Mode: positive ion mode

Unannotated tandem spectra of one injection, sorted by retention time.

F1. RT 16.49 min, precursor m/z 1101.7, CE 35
339.3:57; 485.3:155; 486.3:71; 504.2:42; 514.3:31; 536.2:26; 607.3:96; 632.5:27; 637.3:21; 647.3:262; 665.4:1000; 745.3:29; 834.3:32; 859.5:26; 873.5:26; 891.4:62; 892.4:43; 970.5:45; 988.5:43; 1043.4:169; 1073.5:44; 1083.6:297

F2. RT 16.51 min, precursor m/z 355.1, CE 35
145.0:31; 163.1:1000

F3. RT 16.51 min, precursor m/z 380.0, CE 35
312.0:1000

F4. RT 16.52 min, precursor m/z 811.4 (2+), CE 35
308.2:26; 456.3:21; 666.1:105; 666.9:24; 680.1:477; 681.0:91; 722.3:60; 723.1:96; 727.7:43; 736.6:1000; 737.5:182; 788.2:202; 788.9:50; 792.9:28; 793.7:77; 801.8:54; 994.4:43; 1065.5:62; 1066.5:46; 1164.5:127; 1165.6:123; 1166.6:33; 1221.6:58; 1222.6:45

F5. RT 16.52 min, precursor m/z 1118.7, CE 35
392.5:195; 505.9:169; 648.4:269; 649.3:174; 665.9:167; 667.5:1000; 686.7:396; 727.2:228; 727.9:103; 746.0:178; 763.9:392; 877.8:129

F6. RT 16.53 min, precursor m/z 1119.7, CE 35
392.3:325; 573.1:337; 653.7:182; 728.0:221; 746.8:432; 763.2:88; 764.9:1000

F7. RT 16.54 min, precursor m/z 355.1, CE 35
145.1:34; 163.0:1000

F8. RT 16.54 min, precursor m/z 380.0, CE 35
311.9:1000

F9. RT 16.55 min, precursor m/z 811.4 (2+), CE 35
308.2:25; 439.2:20; 456.2:29; 666.1:146; 667.0:30; 679.8:200; 680.5:429; 681.5:26; 722.7:109; 723.4:35; 727.9:55; 728.9:27; 736.7:1000; 737.5:306; 780.8:32; 787.8:57; 788.5:207; 793.2:79; 794.0:97; 801.8:43; 994.5:38; 995.5:34; 1065.5:52; 1066.5:66; 1164.5:124; 1165.5:128; 1166.5:55; 1221.7:55; 1222.6:85; 1223.6:25

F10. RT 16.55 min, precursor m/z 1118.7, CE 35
408.9:217; 537.4:286; 571.8:448; 746.1:225; 762.8:300; 763.9:1000; 764.7:296; 1026.4:473; 1074.2:106

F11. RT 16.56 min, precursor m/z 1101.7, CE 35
339.3:57; 357.2:21; 391.3:28; 485.3:152; 486.3:87; 504.2:47; 514.3:29; 536.2:24; 598.4:29; 607.4:92; 632.3:25; 647.2:316; 665.2:1000; 745.3:22; 873.5:21; 875.5:40; 891.3:44; 892.4:75; 970.5:55; 988.3:56; 1043.6:146; 1073.6:27; 1083.6:271

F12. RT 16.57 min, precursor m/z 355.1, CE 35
145.0:36; 163.1:1000

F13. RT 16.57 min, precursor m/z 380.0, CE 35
311.9:1000

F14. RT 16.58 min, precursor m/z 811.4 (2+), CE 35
308.2:33; 456.2:22; 666.1:108; 666.8:36; 679.8:163; 680.4:315; 681.0:118; 722.6:114; 723.6:43; 728.2:48; 736.7:1000; 737.6:241; 788.4:275; 793.2:61; 794.0:74; 802.3:40; 994.3:29; 995.4:30; 1065.5:48; 1066.4:61; 1067.6:22; 1164.6:145; 1165.5:149; 1166.7:39; 1221.6:52; 1222.6:46; 1223.6:21

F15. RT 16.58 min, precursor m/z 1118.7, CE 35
344.9:255; 398.0:123; 429.1:98; 534.9:199; 571.2:416; 745.3:1000; 746.4:204; 762.9:379; 764.2:136; 854.4:86; 962.5:394; 987.6:819; 1049.6:576; 1100.5:274

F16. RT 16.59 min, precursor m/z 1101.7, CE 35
339.2:57; 485.3:183; 486.2:74; 504.3:47; 514.4:22; 598.2:21; 607.4:80; 619.3:24; 632.2:27; 647.2:303; 665.3:1000; 745.3:45; 833.3:28; 834.4:20; 873.5:20; 891.4:44; 892.4:46; 970.6:32; 988.2:52; 1043.5:180; 1083.1:50; 1083.7:235

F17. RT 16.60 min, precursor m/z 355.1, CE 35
145.0:40; 163.1:1000

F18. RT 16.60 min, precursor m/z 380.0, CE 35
311.9:1000

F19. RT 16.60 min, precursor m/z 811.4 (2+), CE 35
308.2:21; 421.2:21; 456.2:21; 538.3:23; 666.1:95; 667.0:41; 680.1:534; 681.1:143; 722.7:147; 723.6:32; 728.0:53; 736.3:286; 737.0:1000; 738.0:38; 788.3:179; 789.0:47; 793.2:49; 793.9:75; 802.0:40; 994.4:26; 995.4:25; 1065.5:58; 1066.5:56; 1164.6:92; 1165.6:174; 1166.6:49; 1221.6:45; 1222.6:47

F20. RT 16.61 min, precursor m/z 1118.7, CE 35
372.9:197; 410.3:96; 553.1:605; 571.8:318; 728.1:864; 745.2:1000; 745.8:731; 763.8:999; 1017.6:413

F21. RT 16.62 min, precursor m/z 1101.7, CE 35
339.2:60; 391.1:21; 485.2:175; 486.2:69; 504.3:51; 514.4:21; 536.3:22; 607.2:89; 619.4:24; 632.2:49; 637.5:22; 647.3:307; 665.2:1000; 747.1:25; 834.4:28; 873.8:21; 891.4:62; 892.5:61; 970.4:70; 988.4:42; 1043.5:158; 1073.5:24; 1083.7:355

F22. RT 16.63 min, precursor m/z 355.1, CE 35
145.1:36; 163.1:1000

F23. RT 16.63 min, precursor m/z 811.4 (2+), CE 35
308.2:34; 439.1:28; 538.4:23; 555.3:20; 666.2:180; 667.0:31; 680.1:698; 681.0:154; 722.7:195; 723.5:31; 727.9:78; 736.3:603; 737.0:1000; 737.9:31; 787.9:117; 788.6:184; 793.1:76; 794.1:82; 801.4:21; 802.1:48; 994.4:47; 995.5:31; 1065.5:79; 1066.5:78; 1164.5:193; 1165.6:151; 1166.7:44; 1221.6:69; 1222.6:77; 1359.6:22

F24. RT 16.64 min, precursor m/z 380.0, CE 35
311.9:1000

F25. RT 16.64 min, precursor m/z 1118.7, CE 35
390.7:236; 409.0:255; 409.8:167; 746.0:363; 762.8:467; 764.1:1000; 937.5:308; 1064.9:841

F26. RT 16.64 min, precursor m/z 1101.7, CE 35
339.3:53; 391.3:26; 485.3:186; 486.3:45; 504.4:55; 514.4:26; 536.3:29; 598.3:27; 607.3:85; 632.2:36; 647.3:278; 665.3:1000; 745.3:33; 834.3:24; 859.4:20; 891.5:90; 892.4:61; 970.5:39; 988.5:34; 1043.5:227; 1073.5:23; 1083.5:304

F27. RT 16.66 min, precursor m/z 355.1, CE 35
145.1:34; 163.1:1000

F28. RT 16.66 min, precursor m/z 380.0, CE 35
312.0:1000

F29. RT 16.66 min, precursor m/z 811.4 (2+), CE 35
308.4:25; 456.2:29; 665.8:88; 666.5:132; 672.0:29; 680.2:529; 681.0:192; 722.5:51; 723.2:149; 727.8:55; 728.6:27; 736.8:1000; 737.5:298; 788.3:215; 789.0:107; 793.7:94; 794.6:21; 801.9:33; 994.5:23; 995.5:55; 1065.6:48; 1066.5:66; 1067.5:20; 1164.6:105; 1165.6:191; 1166.5:43; 1221.6:53; 1222.5:103; 1223.6:28

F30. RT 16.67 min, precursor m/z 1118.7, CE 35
323.1:185; 486.4:232; 521.5:694; 554.2:389; 745.2:755; 764.0:1000; 842.2:579; 934.1:219; 1101.1:492

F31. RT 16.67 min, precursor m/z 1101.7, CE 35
339.2:38; 357.2:23; 391.3:39; 485.3:188; 486.3:65; 504.2:38; 536.3:40; 598.2:23; 607.4:105; 632.2:26; 637.4:28; 647.3:319; 664.7:58; 665.4:1000; 745.4:47; 859.5:21; 875.5:22; 891.4:73; 892.3:55; 970.6:30; 988.3:50; 1043.5:145; 1073.4:29; 1083.5:344

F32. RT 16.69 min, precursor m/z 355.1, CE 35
145.0:30; 163.1:1000

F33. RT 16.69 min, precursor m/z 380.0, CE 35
311.9:1000

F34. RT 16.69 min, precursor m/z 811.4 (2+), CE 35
308.4:22; 666.2:134; 667.0:23; 679.8:241; 680.5:388; 722.7:127; 723.5:39; 727.7:47; 728.4:27; 736.7:1000; 737.5:256; 788.2:181; 789.1:67; 792.7:22; 793.6:102; 801.8:39; 802.5:21; 994.5:33; 995.5:25; 1065.5:53; 1066.4:59; 1067.4:20; 1164.6:147; 1165.6:147; 1166.5:56; 1221.6:47; 1222.6:70; 1223.7:23

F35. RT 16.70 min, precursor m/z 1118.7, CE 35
556.6:509; 607.4:735; 695.4:251; 809.7:555; 960.9:1000; 1074.1:442; 1087.6:773

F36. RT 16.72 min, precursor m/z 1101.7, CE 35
339.2:57; 485.3:173; 486.3:53; 504.4:23; 514.2:27; 536.3:21; 598.4:32; 607.3:104; 619.3:23; 632.2:27; 647.3:303; 665.3:1000; 745.5:36; 834.5:26; 891.4:46; 892.4:69; 970.4:49; 988.5:42; 1043.4:208; 1073.4:32; 1083.6:298

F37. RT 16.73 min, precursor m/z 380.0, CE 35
312.0:1000

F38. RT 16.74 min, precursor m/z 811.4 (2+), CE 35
308.2:32; 421.3:25; 439.2:34; 456.1:29; 538.2:31; 555.3:22; 611.4:21; 666.2:194; 666.9:49; 680.1:712; 681.0:179; 722.7:165; 723.5:41; 727.3:36; 728.0:51; 736.3:693; 737.0:1000; 738.1:30; 780.3:29; 788.2:332; 789.1:67; 793.2:119; 794.0:100; 801.8:76; 802.5:23; 994.4:51; 995.4:31; 1065.5:90; 1066.6:78; 1164.5:198; 1165.6:164; 1166.6:51; 1221.6:98; 1222.6:87; 1223.7:26; 1359.7:21

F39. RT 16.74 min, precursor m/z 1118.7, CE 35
476.9:118; 791.2:444; 870.0:299; 1054.0:1000; 1074.4:210

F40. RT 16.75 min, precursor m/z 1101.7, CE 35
339.1:36; 372.3:29; 485.3:162; 486.4:66; 504.3:51; 514.2:32; 536.3:24; 598.3:30; 607.2:95; 647.3:317; 664.7:78; 665.4:1000; 745.4:27; 834.4:25; 873.5:23; 891.3:56; 892.4:66; 970.4:45; 988.5:23; 1043.5:193; 1073.4:25; 1083.5:279
